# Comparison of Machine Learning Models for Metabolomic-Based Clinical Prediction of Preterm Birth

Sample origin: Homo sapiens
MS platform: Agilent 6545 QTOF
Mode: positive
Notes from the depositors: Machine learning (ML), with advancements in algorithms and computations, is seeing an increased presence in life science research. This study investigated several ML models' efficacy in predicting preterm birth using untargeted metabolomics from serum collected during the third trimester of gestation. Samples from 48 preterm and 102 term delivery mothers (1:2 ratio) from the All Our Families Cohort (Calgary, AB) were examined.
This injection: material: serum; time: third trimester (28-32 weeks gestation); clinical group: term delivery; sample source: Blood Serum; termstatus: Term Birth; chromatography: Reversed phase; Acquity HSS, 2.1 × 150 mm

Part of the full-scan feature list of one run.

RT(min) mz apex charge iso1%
9.76 514.393 1.5e3 1 20
9.76 575.884 2.3e3 2 62
9.76 972.576 2.1e3 1 46
9.77 431.296 6.4e3 1 21
9.77 475.322 3.9e3 1 21
9.77 448.289 1.5e3 1 25
9.77 806.581 1.4e3 1 45
9.78 470.367 1.8e3 1 28
9.78 314.340 1.4e3 - -
9.78 415.287 1.4e3 - -
9.78 338.289 1.1e3 - -
9.78 554.373 2.0e3 2 35
9.78 426.340 1.6e3 1 24
9.78 382.315 1.3e3 1 25
9.78 418.265 1.1e3 - -
9.79 417.262 7.2e3 2 36
9.79 219.195 5.8e3 1 15
9.79 406.271 1.0e3 2 37
9.79 236.221 2.4e3 1 15
9.80 556.349 4.5e3 2 54
9.80 414.785 3.5e3 1 14
9.80 140.068 3.0e3 - -
9.80 372.345 2.6e3 1 24
9.80 307.166 2.6e3 1 15
9.80 319.224 1.0e3 - -
9.80 327.212 1.0e3 - -
9.81 341.207 2.1e3 1 21
9.81 557.352 1.1e3 - -
9.81 454.291 2.3e3 1 35
9.81 528.409 2.3e3 1 30
9.81 363.176 1.7e3 - -
9.81 379.171 1.4e3 - -
9.81 149.023 1.3e3 - -
9.81 506.294 1.1e3 - -
9.81 495.254 1.0e3 - -
9.82 273.109 6.5e3 1 13
9.82 333.202 1.0e3 - -
9.82 553.871 3.5e3 - -
9.83 767.511 6.1e3 - -
9.83 437.193 2.9e3 1 23
9.83 307.188 1.1e3 - -
9.83 361.233 1.1e3 - -
9.84 762.555 2.2e3 - -
9.84 202.590 2.0e3 2 29
9.84 373.197 1.2e3 - -
9.84 141.958 1.1e3 - -
9.84 531.858 5.0e3 2 53
9.85 391.163 3.1e3 1 21
9.85 411.198 1.8e3 1 26
9.85 529.380 9.7e2 2 64
9.85 534.336 6.7e3 2 52
9.85 395.249 5.4e3 2 37
9.85 311.197 1.6e3 1 22
9.85 315.230 1.6e3 1 19
9.85 375.212 9.8e2 - -
9.86 379.207 3.1e3 1 19
9.86 768.514 1.9e3 - -
9.86 277.140 1.2e3 - -
9.86 263.197 9.8e2 - -
9.87 392.772 1.4e3 2 44
9.87 670.944 1.2e3 - -
9.87 737.499 1.1e3 1 36
9.88 508.336 1.4e3 - -
9.88 297.146 1.2e3 2 36
9.88 580.290 1.0e3 1 29
9.89 586.307 1.0e3 1 34
9.89 673.422 1.2e3 - -
9.90 381.223 1.8e3 - -
9.90 271.187 1.5e3 - -
9.90 339.213 7.4e3 1 15
9.91 513.326 1.4e3 - -
9.91 333.166 1.3e3 - -
9.91 510.848 1.0e3 2 38
9.92 357.201 1.2e3 1 25
9.93 501.332 1.2e3 2 48
9.93 649.433 1.1e3 - -
9.93 507.367 1.3e3 - -
9.94 317.207 1.7e3 - -
9.94 367.245 1.0e3 - -
9.94 509.845 5.9e3 - -
9.95 373.234 5.1e3 1 17
9.95 718.529 2.9e3 - -
9.95 651.409 2.0e3 2 65
9.95 568.335 1.4e3 1 26
9.95 546.354 4.5e3 1 27
9.95 315.193 1.9e3 1 24
9.95 157.083 1.2e3 - -
9.96 489.338 5.7e3 1 33
9.96 512.825 4.1e3 - -
9.96 510.347 3.0e3 - -
9.96 484.382 1.3e3 1 30
9.96 249.182 1.3e3 - -
9.97 161.096 1.3e3 - -
9.97 719.532 1.0e3 - -
9.97 185.588 1.6e3 - -
9.97 84.960 1.5e3 - -
9.98 125.986 2.4e3 - -
9.98 299.161 1.7e3 - -
9.98 68.993 1.4e3 - -
9.98 194.593 9.8e2 - -
9.98 294.206 9.8e2 - -
9.98 570.354 2.3e3 1 32
9.98 370.257 2.0e3 - -
9.98 648.931 1.7e3 1 28
9.98 209.117 1.4e3 - -
9.98 269.137 1.1e3 - -
9.98 101.950 9.9e2 - -
9.99 237.112 1.0e3 - -
9.99 443.182 1.0e3 - -
9.99 487.832 6.3e3 1 16
9.99 629.897 2.1e3 2 41
9.99 384.272 1.0e3 - -
10.00 321.166 2.2e3 1 21
10.00 485.354 1.2e3 - -
10.01 423.197 2.7e3 1 25
10.01 491.312 1.4e3 - -
10.02 626.918 2.5e3 2 64
10.02 479.318 1.2e3 - -
10.02 246.623 2.8e3 2 21
10.02 437.211 1.9e3 1 20
10.02 269.208 1.8e3 - -
10.03 476.273 4.9e3 1 19
10.03 331.187 4.7e3 1 18
10.03 277.215 1.0e3 - -
10.03 534.359 1.4e3 1 26
10.04 607.383 3.8e3 1 21
10.04 488.334 3.4e3 - -
10.04 629.396 3.0e3 - -
10.04 495.293 1.2e3 1 30
10.04 523.250 3.4e3 - -
10.05 604.905 3.1e3 2 62
10.05 674.503 2.7e3 1 33
10.05 327.193 1.2e3 - -
10.05 463.341 1.0e3 2 59
10.06 468.297 7.8e3 2 45
10.06 359.218 5.4e3 1 18
10.06 329.208 4.9e3 1 18
10.06 371.218 3.8e3 1 19
10.06 343.223 2.8e3 1 23
10.06 331.223 2.5e3 - -
10.06 467.260 7.9e3 1 18
10.06 465.819 5.0e3 2 48
10.06 140.067 3.3e3 - -
10.06 607.884 2.1e3 - -
10.08 603.297 2.2e3 1 26
10.08 457.305 1.3e3 - -
10.08 830.549 1.2e3 1 41
10.09 276.633 1.7e3 - -
10.09 618.245 1.0e3 - -
10.09 586.308 7.9e3 - -
10.09 523.297 1.9e3 2 41
10.09 799.979 1.2e3 1 45
10.10 580.290 2.8e3 1 28
10.10 298.144 2.1e3 2 36
10.10 526.301 1.7e3 2 45
10.10 522.795 1.6e3 1 48
10.10 297.146 4.7e3 2 34
10.10 524.298 3.2e3 2 60
10.10 762.977 3.1e3 2 75
10.10 534.293 2.0e3 1 36
10.10 459.246 1.3e3 1 27
10.10 275.633 1.0e3 - -
10.10 595.255 1.0e3 - -
10.11 296.145 2.1e3 2 33
10.11 295.643 1.6e3 - -
10.11 587.310 1.5e3 1 21
10.11 913.604 1.7e3 1 52
10.11 521.329 1.4e3 - -
10.12 962.591 1.7e3 1 48
10.13 790.993 2.0e3 2 86
10.13 540.821 1.3e3 - -
10.13 104.106 7.1e3 1 7
10.13 292.654 3.9e3 2 28
10.13 445.311 1.5e3 - -
10.14 214.216 2.6e3 1 13
10.15 582.892 3.8e3 - -
10.15 480.307 9.7e2 - -
10.16 389.228 4.7e3 1 19
10.16 98.984 3.4e3 - -
10.17 583.394 2.4e3 - -
10.18 864.623 9.9e2 1 44
10.18 140.068 3.0e3 - -
10.18 329.207 2.4e3 1 24
10.18 869.578 2.1e3 1 41
10.19 585.370 4.8e3 1 24
10.19 447.280 1.5e3 - -
10.20 630.477 2.3e3 1 31
10.21 443.806 5.0e3 1 15
10.21 585.872 2.7e3 - -
10.21 393.187 1.1e3 - -
10.21 435.293 1.0e3 2 60
10.21 544.336 6.7e3 1 24
10.21 365.192 5.3e3 1 18
10.21 280.654 3.2e3 2 33
10.22 525.265 2.1e3 1 26
10.22 475.959 1.1e3 3 78
10.22 702.443 1.0e3 1 33
10.22 349.161 2.7e3 1 18
10.22 444.307 2.6e3 2 30
10.23 377.191 1.6e3 - -
10.23 558.401 1.2e3 - -
10.24 303.231 5.0e3 - -
10.24 663.457 6.9e3 1 36
10.24 563.357 6.4e3 2 58
10.24 552.363 1.0e3 2 57
10.25 359.197 1.8e3 1 22
10.25 561.882 1.2e3 2 35
10.25 319.223 3.6e3 - -
10.25 304.234 1.0e3 - -
10.26 680.430 1.6e3 2 64
10.26 84.959 1.3e3 - -
10.26 560.879 5.0e3 2 60
10.26 461.284 1.0e3 3 58
10.27 570.353 1.2e3 1 43
10.29 287.197 6.7e3 1 19
10.29 387.213 3.6e3 1 19
10.29 243.134 2.2e3 1 16
10.30 611.302 2.6e3 1 36
10.30 382.257 1.6e3 1 22
10.30 826.555 1.3e3 1 28
10.30 677.952 1.4e3 2 82
10.30 214.216 1.1e3 - -
10.31 538.866 6.1e3 - -
10.31 204.138 3.4e3 1 15
10.31 338.267 2.2e3 - -
10.31 293.208 2.2e3 1 20
10.31 203.599 1.4e3 2 31
10.31 530.353 1.1e3 2 65
10.31 413.280 1.1e3 2 44
10.31 421.793 4.1e3 2 48
10.31 825.553 3.5e3 - -
10.31 372.273 1.8e3 1 29
10.31 820.597 1.4e3 1 41
10.32 424.271 7.8e3 1 13
10.32 281.210 1.2e3 - -
10.32 427.244 1.1e3 1 32
10.32 539.869 1.2e3 - -
10.33 331.223 6.8e3 - -
10.33 536.388 1.4e3 2 50
10.34 424.772 2.9e3 2 35
10.34 658.417 2.3e3 - -
10.34 259.630 2.1e3 2 25
10.34 542.346 1.6e3 - -
10.34 263.197 1.1e3 - -
10.34 665.441 9.9e2 1 41
10.34 539.368 3.3e3 1 11
10.34 502.289 2.6e3 1 23
10.35 586.451 1.9e3 - -
10.35 658.919 1.6e3 2 48
10.35 405.223 1.3e3 1 24
10.35 451.228 1.1e3 - -
10.35 616.461 1.0e3 1 26
10.36 371.218 6.6e3 1 19
10.36 621.416 1.7e3 1 34
10.36 591.406 5.9e3 - -
10.36 178.088 1.6e3 2 20
10.36 438.296 1.5e3 1 22
10.36 656.441 1.4e3 2 43
10.37 331.187 2.7e3 1 19
10.37 577.392 2.5e3 - -
10.37 333.166 1.1e3 - -
10.38 655.939 2.1e3 - -
10.38 194.593 1.7e3 2 29
10.38 572.435 1.7e3 1 28
10.38 592.409 1.6e3 - -
10.39 298.346 9.9e2 - -
10.40 249.184 2.0e3 - -
10.40 345.238 1.4e3 1 21
10.40 367.244 1.1e3 - -
10.40 528.408 2.7e3 1 24
10.41 533.364 4.6e3 1 25
10.41 517.354 3.0e3 - -
10.41 569.301 2.1e3 1 33
10.41 781.526 5.4e3 1 30
10.41 513.340 4.9e3 1 22
10.41 576.408 4.0e3 - -
10.41 285.153 3.4e3 2 34
10.41 575.315 2.0e3 1 30
10.42 289.640 4.1e3 2 35
10.42 140.068 3.0e3 - -
10.42 612.322 2.2e3 1 30
10.42 489.338 6.7e3 1 21
10.42 484.383 3.4e3 1 27
10.42 104.106 3.1e3 - -
10.42 290.638 1.5e3 2 40
10.42 288.640 1.4e3 2 37
10.42 606.306 1.3e3 1 31
10.42 517.856 1.1e3 - -
10.42 550.314 1.0e3 2 67
10.43 629.312 1.2e3 1 28
10.43 482.359 2.7e3 1 24
10.43 776.571 2.1e3 1 38
10.43 504.340 1.6e3 1 30
10.43 247.226 1.6e3 - -
10.44 519.331 7.3e3 2 51
10.44 636.905 2.0e3 - -
10.44 480.343 1.8e3 - -
10.44 634.427 1.8e3 - -
10.44 291.192 1.2e3 - -
10.45 516.853 5.5e3 - -
10.45 440.357 3.3e3 1 25
10.45 341.207 2.4e3 1 23
10.45 308.278 1.9e3 1 18
10.46 291.252 1.8e3 - -
10.46 623.300 1.7e3 1 34
10.46 393.187 1.4e3 - -
10.46 402.258 3.9e3 2 41
10.46 636.404 2.8e3 - -
10.46 633.926 2.6e3 1 28
10.46 396.331 2.5e3 1 22
10.46 451.228 1.8e3 1 26
10.47 514.375 1.3e3 - -
10.47 335.277 1.2e3 - -
10.47 399.780 1.1e3 2 45
10.47 533.147 9.7e2 - -
10.47 352.304 2.0e3 1 24
10.50 504.350 3.4e3 1 30
10.50 441.283 1.6e3 1 26
10.50 258.111 1.0e3 - -
10.50 249.124 3.1e3 2 28
10.50 508.336 1.3e3 - -
10.50 497.242 1.1e3 1 29
10.51 459.294 7.7e3 1 22
10.51 161.096 3.6e3 1 10
10.51 315.135 2.4e3 - -
10.51 503.257 1.8e3 1 27
10.51 203.106 1.4e3 - -
10.51 277.179 1.2e3 - -
10.51 199.093 9.9e2 - -
10.52 669.417 1.1e3 1 33
10.52 494.840 6.9e3 1 17
10.52 614.391 4.1e3 - -
10.52 371.218 3.0e3 1 18
10.52 498.321 1.5e3 - -
10.52 357.202 1.4e3 - -
10.53 486.326 1.2e3 - -
10.53 611.913 3.4e3 2 69
10.54 495.341 3.6e3 2 32
10.55 547.379 2.9e3 - -
10.55 625.392 1.4e3 1 34
10.55 492.362 1.2e3 2 58
10.55 615.393 1.1e3 - -
10.55 738.503 2.0e3 - -
10.55 620.434 1.1e3 1 37
10.56 614.892 2.4e3 - -
10.57 389.228 7.8e3 1 20
10.57 737.500 6.6e3 - -
10.57 581.366 2.2e3 1 26
10.57 732.544 1.8e3 1 38
10.57 576.408 1.2e3 1 38
10.58 380.244 1.2e3 2 42
10.59 537.338 2.6e3 1 32
10.61 532.382 1.3e3 1 32
10.62 365.134 2.1e3 1 26
10.62 592.378 5.0e3 2 62
10.62 493.312 3.3e3 1 34
10.62 91.007 1.3e3 - -
10.63 589.900 4.1e3 2 63
10.63 396.309 2.2e3 1 23
10.63 317.208 2.2e3 1 22
10.63 401.265 2.2e3 - -
10.64 472.827 6.6e3 2 40
10.64 361.234 5.6e3 1 18
10.64 368.278 4.3e3 1 20
10.64 405.260 4.0e3 1 21
10.64 449.286 3.5e3 1 21
10.64 470.349 1.1e3 2 56
10.64 399.198 1.7e3 1 36
10.65 335.182 5.4e3 1 16
10.66 236.164 1.9e3 1 23
10.66 178.580 1.9e3 2 22
10.66 140.951 1.5e3 - -
10.66 399.249 5.1e3 1 16
10.66 475.806 4.1e3 - -
10.66 277.179 3.2e3 1 15
10.66 199.093 1.2e3 - -
10.66 262.143 1.0e3 - -
10.66 473.830 1.0e3 - -
10.66 927.619 9.7e2 - -
10.67 464.311 1.8e3 1 20
10.69 341.207 2.5e3 - -
10.69 299.197 1.2e3 - -
10.70 687.939 1.2e3 2 51
10.71 283.223 2.3e3 1 18
10.71 694.477 1.5e3 1 26
10.72 69.994 5.2e3 - -
10.72 568.389 2.8e3 1 15
10.72 571.367 1.3e3 - -
10.73 688.518 1.6e3 1 36
10.73 157.083 1.1e3 - -
10.73 565.409 1.1e3 2 57
10.73 570.365 6.3e3 2 55
10.73 693.474 4.9e3 - -
10.73 371.275 1.3e3 - -
10.74 567.887 4.5e3 1 22
10.74 453.793 3.1e3 2 35
10.74 503.353 1.0e3 - -
10.74 70.991 2.3e3 - -
10.74 327.249 1.6e3 - -
10.74 687.438 1.4e3 - -
